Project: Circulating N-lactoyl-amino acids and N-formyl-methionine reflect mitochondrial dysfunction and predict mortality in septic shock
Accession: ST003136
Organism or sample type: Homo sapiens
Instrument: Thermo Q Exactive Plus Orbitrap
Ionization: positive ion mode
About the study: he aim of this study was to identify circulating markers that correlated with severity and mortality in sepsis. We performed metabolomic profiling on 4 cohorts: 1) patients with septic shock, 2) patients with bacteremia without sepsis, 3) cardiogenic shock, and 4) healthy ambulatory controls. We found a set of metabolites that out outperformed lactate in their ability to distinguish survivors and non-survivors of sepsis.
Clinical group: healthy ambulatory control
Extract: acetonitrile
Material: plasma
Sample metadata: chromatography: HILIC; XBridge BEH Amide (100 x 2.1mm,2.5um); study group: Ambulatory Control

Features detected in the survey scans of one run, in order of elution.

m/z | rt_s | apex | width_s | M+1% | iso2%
458.970 | 370 | 8.0e5 | 18 | - | -
838.462 | 370 | 7.5e5 | 10 | - | -
78.107 | 370 | 7.0e5 | 6 | - | -
879.464 | 370 | 6.5e5 | 9 | - | -
742.967 | 370 | 5.9e5 | 16 | - | -
84.556 | 370 | 5.8e5 | 6 | - | -
469.448 | 370 | 5.6e5 | 15 | - | -
427.945 | 370 | 4.0e5 | 14 | - | -
542.927 | 370 | 3.8e5 | 20 | - | -
715.957 | 370 | 3.6e5 | 11 | - | -
212.972 | 370 | 2.8e5 | 30 | - | -
903.423 | 370 | 2.8e5 | 20 | - | -
600.019 | 370 | 2.4e5 | 8 | - | -
442.950 | 370 | 2.2e5 | 8 | - | -
705.957 | 370 | 1.9e5 | 11 | - | -
833.902 | 370 | 1.9e5 | 13 | - | -
766.930 | 370 | 1.7e5 | 13 | - | -
972.945 | 371 | 1.2e6 | 11 | 20 | -
351.024 | 371 | 9.9e5 | 36 | - | -
551.451 | 371 | 9.2e5 | 20 | 42 | -
510.450 | 371 | 8.8e5 | 15 | - | -
674.456 | 371 | 8.2e5 | 14 | 42 | -
920.465 | 371 | 5.8e5 | 10 | - | -
515.047 | 371 | 5.7e5 | 11 | - | -
809.943 | 371 | 5.3e5 | 29 | - | -
925.523 | 371 | 3.9e5 | 7 | - | -
891.443 | 371 | 3.6e5 | 17 | 129 | -
824.971 | 371 | 3.6e5 | 10 | - | -
684.925 | 371 | 3.3e5 | 20 | - | -
598.991 | 371 | 2.8e5 | 14 | - | -
556.008 | 371 | 2.6e5 | 6 | - | -
870.938 | 371 | 2.6e5 | 18 | - | -
469.936 | 371 | 2.4e5 | 13 | - | -
80.769 | 371 | 1.5e5 | 7 | - | -
186.960 | 371 | 1.5e5 | 10 | - | -
660.964 | 372 | 1.0e6 | 17 | - | -
638.012 | 372 | 9.4e5 | 9 | 72 | -
633.454 | 372 | 8.9e5 | 16 | - | -
960.965 | 372 | 8.8e5 | 9 | 41 | -
786.954 | 372 | 8.5e5 | 15 | - | -
486.489 | 372 | 7.7e5 | 9 | 41 | -
269.022 | 372 | 7.1e5 | 34 | - | -
268.848 | 372 | 5.3e5 | 9 | - | -
756.960 | 372 | 4.4e5 | 8 | - | -
187.009 | 372 | 4.2e5 | 25 | - | -
268.949 | 372 | 4.1e5 | 33 | - | -
694.987 | 372 | 3.5e5 | 8 | - | -
592.954 | 372 | 3.2e5 | 15 | - | -
391.997 | 372 | 1.9e5 | 20 | - | -
628.959 | 372 | 1.9e5 | 7 | - | -
71.657 | 372 | 1.7e5 | 15 | - | -
710.962 | 372 | 1.6e5 | 6 | - | -
802.019 | 374 | 1.2e6 | 8 | 52 | -
785.479 | 374 | 1.2e6 | 9 | - | -
773.500 | 374 | 1.0e6 | 7 | - | -
896.003 | 374 | 9.5e5 | 8 | 58 | -
826.481 | 374 | 9.1e5 | 8 | - | -
867.483 | 374 | 8.5e5 | 7 | 166 | -
104.957 | 374 | 8.5e5 | 7 | - | -
797.460 | 374 | 8.5e5 | 11 | 56 | -
937.004 | 374 | 8.1e5 | 8 | 65 | -
645.936 | 374 | 7.6e5 | 20 | 28 | -
268.853 | 374 | 6.8e5 | 7 | - | -
855.503 | 374 | 6.6e5 | 8 | - | -
679.516 | 374 | 6.2e5 | 6 | - | -
932.445 | 374 | 6.1e5 | 8 | - | -
728.915 | 374 | 5.5e5 | 16 | - | -
978.004 | 374 | 5.1e5 | 9 | - | -
645.435 | 374 | 5.0e5 | 24 | - | -
87.218 | 374 | 4.6e5 | 7 | - | -
226.976 | 374 | 4.4e5 | 36 | - | -
575.977 | 374 | 4.4e5 | 11 | - | -
186.911 | 374 | 4.2e5 | 34 | - | -
269.027 | 374 | 4.0e5 | 32 | - | -
868.958 | 374 | 3.9e5 | 13 | - | -
93.667 | 374 | 3.5e5 | 6 | - | -
457.467 | 374 | 3.2e5 | 13 | - | -
128.905 | 374 | 2.8e5 | 17 | - | -
788.935 | 374 | 2.7e5 | 16 | - | -
944.425 | 374 | 2.7e5 | 5 | - | -
308.990 | 374 | 2.2e5 | 18 | - | -
102.778 | 374 | 1.7e5 | 5 | - | -
104.998 | 375 | 1.0e6 | 16 | - | -
820.920 | 375 | 9.6e5 | 18 | - | -
738.917 | 375 | 9.4e5 | 18 | - | -
128.950 | 375 | 8.4e5 | 17 | - | -
832.900 | 375 | 8.3e5 | 22 | - | -
105.029 | 375 | 7.3e5 | 9 | - | -
104.999 | 375 | 7.2e5 | 6 | - | -
602.922 | 375 | 5.0e5 | 18 | - | -
105.006 | 375 | 4.4e5 | 22 | - | -
563.933 | 375 | 4.3e5 | 32 | - | -
439.925 | 375 | 4.2e5 | 20 | - | -
984.925 | 375 | 3.6e5 | 21 | - | -
534.975 | 375 | 2.3e5 | 8 | - | -
129.003 | 375 | 2.2e5 | 30 | - | -
203.973 | 375 | 1.4e5 | 6 | - | -
438.917 | 376 | 8.4e5 | 5 | - | -
504.888 | 376 | 8.3e5 | 5 | - | -
492.908 | 376 | 7.6e5 | 3 | - | -
